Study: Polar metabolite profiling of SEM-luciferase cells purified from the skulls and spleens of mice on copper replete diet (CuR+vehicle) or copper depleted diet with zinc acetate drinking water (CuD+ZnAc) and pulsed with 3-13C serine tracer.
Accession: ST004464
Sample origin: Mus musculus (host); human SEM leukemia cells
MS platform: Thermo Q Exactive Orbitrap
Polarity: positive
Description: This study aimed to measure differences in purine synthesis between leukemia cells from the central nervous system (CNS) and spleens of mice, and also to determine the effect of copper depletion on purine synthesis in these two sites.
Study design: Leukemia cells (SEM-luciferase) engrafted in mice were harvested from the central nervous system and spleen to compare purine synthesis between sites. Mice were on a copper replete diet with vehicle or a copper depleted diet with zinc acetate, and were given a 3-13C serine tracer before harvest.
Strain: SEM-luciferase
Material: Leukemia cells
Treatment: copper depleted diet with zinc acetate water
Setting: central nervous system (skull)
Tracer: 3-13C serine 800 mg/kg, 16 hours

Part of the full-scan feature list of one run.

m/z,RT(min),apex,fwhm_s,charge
205.084,3.47,4.5e5,107,-
203.061,3.47,2.3e5,86,-
800.584,3.47,2.0e5,10,-
297.123,3.47,1.8e5,49,-
345.214,3.47,1.7e5,17,-
778.540,3.47,1.6e5,14,-
328.991,3.47,1.5e5,10,-
200.091,3.47,1.4e5,15,-
295.215,3.47,1.3e5,13,-
71.939,3.49,5.2e5,81,-
276.171,3.49,3.9e5,21,-
71.938,3.49,3.7e5,102,-
326.132,3.49,2.5e5,22,-
172.060,3.49,2.5e5,22,-
154.049,3.49,2.4e5,55,-
90.055,3.49,2.4e5,32,-
506.224,3.49,2.0e5,8,-
824.620,3.49,2.0e5,21,-
155.106,3.49,2.0e5,49,-
864.616,3.49,1.9e5,15,-
394.267,3.49,1.7e5,8,-
190.107,3.49,1.6e5,10,-
78.173,3.49,1.6e5,21,-
230.153,3.49,1.5e5,14,-
215.136,3.51,4.5e5,45,-
198.086,3.51,3.4e5,46,-
350.289,3.51,2.0e5,84,-
370.336,3.51,2.0e5,55,-
326.994,3.51,1.6e5,14,-
150.127,3.51,1.5e5,11,-
174.112,3.51,1.3e5,17,-
84.396,3.51,1.2e5,14,-
370.312,3.53,2.0e5,72,-
297.231,3.53,1.7e5,18,-
821.593,3.53,1.5e5,10,-
417.985,3.57,2.0e5,16,-
194.117,3.57,1.9e5,39,-
242.170,3.57,1.9e5,46,-
421.312,3.57,1.5e5,18,-
174.127,3.57,1.4e5,8,-
